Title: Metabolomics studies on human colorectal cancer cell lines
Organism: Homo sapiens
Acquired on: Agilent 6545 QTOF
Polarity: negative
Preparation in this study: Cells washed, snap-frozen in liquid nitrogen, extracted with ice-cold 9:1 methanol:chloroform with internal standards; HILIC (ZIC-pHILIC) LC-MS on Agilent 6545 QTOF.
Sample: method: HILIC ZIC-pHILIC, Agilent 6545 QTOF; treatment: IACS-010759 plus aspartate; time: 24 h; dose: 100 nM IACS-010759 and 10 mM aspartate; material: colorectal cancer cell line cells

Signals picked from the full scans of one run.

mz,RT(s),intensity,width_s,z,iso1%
188.093,431,1.7e4,3,-,-
371.060,431,1.6e4,6,1,21
127.040,431,1.1e4,4,-,-
1030.353,431,1.1e4,5,1,41
133.087,431,1.0e4,3,-,-
235.188,431,9.9e3,4,-,-
190.054,431,9.7e4,4,1,10
190.072,431,4.8e4,4,-,-
134.047,431,4.0e4,4,1,8
186.113,431,3.3e4,4,1,17
61.989,431,2.7e4,6,-,-
134.062,431,1.9e4,4,-,-
186.130,431,1.6e4,4,-,-
61.999,431,1.4e4,6,-,-
245.102,431,1.1e4,4,-,-
129.055,431,9.0e3,4,-,-
176.039,432,7.6e4,4,1,9
176.054,432,3.5e4,4,1,9
255.087,447,1.2e4,27,-,-
133.992,463,8.9e3,18,-,-
252.015,485,1.3e4,217,-,-
417.096,538,1.4e4,5,-,-
435.085,547,2.6e4,224,-,-
218.120,559,9.5e4,33,1,11
219.107,559,2.1e4,32,-,-
437.213,560,1.4e4,22,-,-
218.103,561,1.9e5,33,-,-
322.078,561,1.8e4,33,1,21
322.098,561,8.9e3,18,-,-
146.082,562,9.3e3,29,-,-
281.099,563,1.5e4,34,1,13
281.119,563,9.0e3,30,-,-
417.096,564,1.5e4,8,-,-
128.021,565,1.9e4,228,-,-
211.097,569,1.2e4,30,-,-
86.000,571,1.6e4,690,-,-
352.098,578,9.8e3,3,-,-
164.002,582,1.6e4,32,-,-
82.966,583,1.0e4,22,-,-
82.954,586,1.9e4,25,-,-
130.051,592,1.2e4,28,-,-
166.018,600,1.0e5,29,1,7
190.072,603,1.8e4,30,-,-
166.034,605,5.0e4,29,-,-
227.092,608,1.3e4,55,-,-
190.088,609,9.6e3,30,-,-
181.050,611,1.3e4,28,1,17
196.028,619,1.2e4,27,-,-
352.098,631,9.1e3,15,-,-
160.061,649,2.5e4,26,1,11
160.076,649,1.3e4,27,1,13
186.045,654,3.8e4,22,-,-
186.062,654,1.8e4,20,-,-
115.021,654,1.3e4,24,-,-
270.975,657,1.3e4,28,1,17
89.025,657,1.3e5,26,-,-
187.059,657,7.8e4,20,-,-
89.036,657,6.9e4,26,1,5
164.072,661,1.2e5,25,1,11
187.042,661,1.6e5,22,1,8
164.087,661,5.9e4,24,1,12
221.012,664,9.2e3,16,-,-
146.061,666,1.5e4,22,-,-
417.095,668,1.3e4,12,-,-
146.045,669,3.2e4,24,-,-
983.998,682,2.9e4,1601,-,-
61.989,686,2.8e4,286,-,-
61.999,686,1.4e4,285,-,-
217.101,703,2.6e4,23,-,-
217.083,703,5.3e4,23,-,-
136.122,709,1.5e4,24,-,-
130.101,709,5.5e4,23,1,8
130.087,710,1.1e5,24,-,-
136.108,711,3.1e4,23,-,-
111.020,711,1.3e4,27,-,-
128.035,712,9.0e5,20,-,-
128.049,712,3.6e5,25,1,6
279.078,713,9.6e3,21,-,-
279.059,713,1.9e4,21,1,15
155.010,713,1.4e4,28,-,-
129.039,716,4.5e4,24,1,15
190.014,718,1.1e4,580,-,-
417.095,719,1.2e4,5,-,-
301.999,725,2.5e4,27,1,16
302.019,725,1.2e4,28,1,19
126.905,727,1.4e4,584,-,-
187.072,740,1.6e4,20,-,-
187.089,740,8.9e3,20,-,-
192.050,744,9.5e3,22,-,-
192.033,746,2.0e4,22,1,12
130.087,746,1.1e5,24,-,-
130.101,747,5.5e4,24,1,8
98.037,748,9.4e3,24,-,-
146.046,751,4.2e5,24,-,-
147.064,751,1.3e4,25,-,-
84.046,752,1.4e4,22,-,-
116.035,753,3.5e4,24,-,-
116.049,753,1.7e4,24,1,8
72.046,753,8.8e3,21,-,-
74.025,753,2.9e4,22,-,-
